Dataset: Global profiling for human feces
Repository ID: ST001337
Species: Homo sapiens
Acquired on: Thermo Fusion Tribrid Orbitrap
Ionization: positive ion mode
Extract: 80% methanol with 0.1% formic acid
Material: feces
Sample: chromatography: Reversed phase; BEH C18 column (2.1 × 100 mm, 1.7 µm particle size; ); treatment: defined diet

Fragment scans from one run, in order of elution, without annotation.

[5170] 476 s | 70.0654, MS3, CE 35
m/z 70.0653 (I=999), m/z 70.1702 (I=76)

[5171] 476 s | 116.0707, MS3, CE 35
m/z 50.8071 (I=853), m/z 52.3372 (I=879), m/z 58.7702 (I=841), m/z 61.2144 (I=819), m/z 64.7126 (I=793), m/z 67.2165 (I=790), m/z 69.6784 (I=749), m/z 76.8470 (I=791), m/z 79.9631 (I=823), m/z 85.3798 (I=861), m/z 86.1579 (I=840), m/z 88.0023 (I=999), m/z 89.6946 (I=770), m/z 92.0992 (I=698), m/z 102.2971 (I=832), m/z 105.3729 (I=801), m/z 110.0747 (I=773), m/z 110.1759 (I=830), m/z 111.1560 (I=766), m/z 112.7953 (I=833)

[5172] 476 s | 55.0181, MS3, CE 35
m/z 50.3605 (I=940), m/z 52.3454 (I=999)

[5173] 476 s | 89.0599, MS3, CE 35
m/z 61.7897 (I=836), m/z 64.1134 (I=852), m/z 67.7824 (I=824), m/z 68.0755 (I=998), m/z 68.6920 (I=743), m/z 76.1753 (I=936), m/z 78.3002 (I=999), m/z 87.2263 (I=804)

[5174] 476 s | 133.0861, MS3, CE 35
m/z 62.4507 (I=444), m/z 72.0450 (I=477), m/z 73.9269 (I=347), m/z 74.3181 (I=461), m/z 76.2023 (I=439), m/z 79.0205 (I=520), m/z 83.0148 (I=466), m/z 85.4503 (I=384), m/z 86.4750 (I=452), m/z 89.0599 (I=999), m/z 89.4348 (I=371), m/z 89.8516 (I=384), m/z 97.1087 (I=394), m/z 97.6484 (I=462), m/z 101.4948 (I=441), m/z 106.8330 (I=391), m/z 106.8487 (I=478), m/z 107.9916 (I=374), m/z 115.5645 (I=430), m/z 121.0597 (I=408), m/z 129.8714 (I=339), m/z 131.1971 (I=344)

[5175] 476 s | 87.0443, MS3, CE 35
m/z 87.0450 (I=999)

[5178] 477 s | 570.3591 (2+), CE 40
m/z 57.0337 (I=42), m/z 73.0287 (I=56), m/z 73.0652 (I=27), m/z 87.0443 (I=181), m/z 89.0599 (I=999), m/z 90.0632 (I=21), m/z 99.0443 (I=31), m/z 101.0600 (I=78), m/z 131.0705 (I=20), m/z 133.0861 (I=398), m/z 145.0862 (I=38), m/z 177.1123 (I=69), m/z 178.2789 (I=29)

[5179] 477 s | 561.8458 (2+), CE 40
m/z 57.0338 (I=49), m/z 59.0494 (I=23), m/z 73.0287 (I=63), m/z 73.0651 (I=24), m/z 87.0443 (I=197), m/z 89.0599 (I=999), m/z 90.0633 (I=22), m/z 99.0442 (I=31), m/z 101.0599 (I=94), m/z 131.0707 (I=22), m/z 133.0861 (I=402), m/z 145.0861 (I=47), m/z 177.1119 (I=59)

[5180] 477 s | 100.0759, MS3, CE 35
m/z 56.0495 (I=425), m/z 82.0653 (I=101), m/z 100.0756 (I=999)

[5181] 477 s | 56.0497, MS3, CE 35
m/z 50.1825 (I=206), m/z 50.5064 (I=187), m/z 51.5121 (I=246), m/z 51.7945 (I=191), m/z 53.3085 (I=183), m/z 53.9579 (I=192), m/z 54.1006 (I=183), m/z 56.0498 (I=999)

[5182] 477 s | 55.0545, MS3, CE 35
m/z 50.8691 (I=706), m/z 52.5420 (I=999), m/z 52.9768 (I=712)

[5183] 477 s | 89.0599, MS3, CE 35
m/z 64.9366 (I=990), m/z 72.3725 (I=802), m/z 76.9908 (I=999), m/z 79.8893 (I=778), m/z 80.9830 (I=870), m/z 83.5596 (I=759), m/z 83.7007 (I=745), m/z 84.6023 (I=753), m/z 85.0274 (I=818), m/z 85.3114 (I=738), m/z 85.7210 (I=796)

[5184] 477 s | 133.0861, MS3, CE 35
m/z 89.0603 (I=999), m/z 118.2980 (I=191), m/z 126.1310 (I=178)

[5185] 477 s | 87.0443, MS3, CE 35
m/z 54.9293 (I=851), m/z 55.6621 (I=779), m/z 87.0446 (I=999)

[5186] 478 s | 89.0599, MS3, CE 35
m/z 68.8891 (I=999), m/z 72.3950 (I=970)

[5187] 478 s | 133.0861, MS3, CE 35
m/z 89.0602 (I=999), m/z 127.4775 (I=373)

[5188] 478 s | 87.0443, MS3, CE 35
m/z 50.9292 (I=689), m/z 51.9953 (I=694), m/z 52.4680 (I=659), m/z 52.7760 (I=661), m/z 56.5113 (I=726), m/z 58.3238 (I=656), m/z 58.7477 (I=653), m/z 61.2964 (I=679), m/z 61.9465 (I=658), m/z 62.0460 (I=678), m/z 62.6910 (I=696), m/z 63.7032 (I=818), m/z 68.1970 (I=829), m/z 68.2060 (I=797), m/z 69.1626 (I=910), m/z 69.1870 (I=851), m/z 80.3579 (I=999), m/z 82.3618 (I=811), m/z 83.5993 (I=850), m/z 84.3386 (I=754)

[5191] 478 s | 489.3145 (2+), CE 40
m/z 58.0417 (I=49), m/z 71.0494 (I=23), m/z 73.0287 (I=286), m/z 73.0651 (I=28), m/z 80.0548 (I=53), m/z 87.0443 (I=162), m/z 89.0600 (I=999), m/z 90.0631 (I=31), m/z 102.0681 (I=36), m/z 117.0913 (I=23), m/z 124.0808 (I=52), m/z 133.0862 (I=430), m/z 146.0948 (I=20), m/z 155.0998 (I=29), m/z 177.1124 (I=126), m/z 178.2777 (I=166), m/z 199.1250 (I=35), m/z 221.1394 (I=26)

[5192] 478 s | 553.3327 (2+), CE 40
m/z 57.0338 (I=47), m/z 59.0495 (I=22), m/z 73.0286 (I=87), m/z 87.0443 (I=197), m/z 89.0600 (I=999), m/z 90.0635 (I=27), m/z 99.0442 (I=26), m/z 101.0599 (I=93), m/z 131.0705 (I=29), m/z 133.0861 (I=421), m/z 145.0861 (I=47), m/z 177.1125 (I=61), m/z 178.2748 (I=24)

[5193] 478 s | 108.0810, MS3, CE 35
m/z 53.0389 (I=50), m/z 65.0388 (I=223), m/z 66.0466 (I=23), m/z 67.0544 (I=216), m/z 68.0501 (I=17), m/z 75.0427 (I=10), m/z 77.0394 (I=24), m/z 79.0544 (I=151), m/z 80.0501 (I=32), m/z 81.0700 (I=111), m/z 91.0544 (I=40), m/z 92.0499 (I=10), m/z 93.0575 (I=368), m/z 95.0485 (I=12), m/z 106.0655 (I=17), m/z 108.0808 (I=999)

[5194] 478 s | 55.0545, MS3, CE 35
m/z 51.0234 (I=999), m/z 53.3697 (I=804)

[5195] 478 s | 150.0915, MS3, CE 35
m/z 55.0181 (I=88), m/z 105.0697 (I=32), m/z 106.0650 (I=30), m/z 107.0737 (I=83), m/z 108.0809 (I=999), m/z 122.0963 (I=70), m/z 132.0810 (I=22), m/z 150.0913 (I=807)

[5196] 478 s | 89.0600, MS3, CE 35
m/z 55.4987 (I=829), m/z 57.1268 (I=932), m/z 61.4565 (I=710), m/z 62.4440 (I=840), m/z 62.4520 (I=706), m/z 70.0524 (I=999), m/z 70.3084 (I=778), m/z 71.0917 (I=703), m/z 74.8601 (I=744), m/z 76.4477 (I=630), m/z 76.8282 (I=724), m/z 78.9985 (I=678), m/z 80.8990 (I=935), m/z 81.6130 (I=783), m/z 85.4007 (I=804), m/z 85.8901 (I=833), m/z 86.3812 (I=766)

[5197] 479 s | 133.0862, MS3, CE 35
m/z 56.7719 (I=891), m/z 68.5867 (I=999), m/z 78.8714 (I=865)

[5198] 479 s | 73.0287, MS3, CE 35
m/z 51.3473 (I=823), m/z 53.1450 (I=816), m/z 54.2650 (I=999), m/z 54.6891 (I=805), m/z 55.8085 (I=996), m/z 56.3962 (I=787), m/z 56.6147 (I=774), m/z 58.7036 (I=926), m/z 60.6793 (I=854), m/z 62.0164 (I=816), m/z 62.9756 (I=687), m/z 64.7003 (I=757), m/z 64.9530 (I=847), m/z 71.3177 (I=749)

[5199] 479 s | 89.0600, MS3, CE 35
m/z 61.8465 (I=999), m/z 63.5548 (I=647), m/z 67.0604 (I=686), m/z 67.4133 (I=726), m/z 77.6811 (I=649), m/z 79.4329 (I=706), m/z 80.3150 (I=811), m/z 82.3745 (I=773), m/z 82.5906 (I=705), m/z 85.7926 (I=750), m/z 86.7317 (I=709)

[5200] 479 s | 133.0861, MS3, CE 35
m/z 130.3837 (I=999)

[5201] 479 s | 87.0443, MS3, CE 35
m/z 63.2062 (I=979), m/z 64.6039 (I=999)

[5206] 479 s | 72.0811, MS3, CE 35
m/z 55.0547 (I=181), m/z 56.0499 (I=111), m/z 57.0577 (I=269), m/z 67.8303 (I=61), m/z 70.0655 (I=230), m/z 72.0810 (I=999)

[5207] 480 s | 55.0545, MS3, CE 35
m/z 50.2104 (I=999)
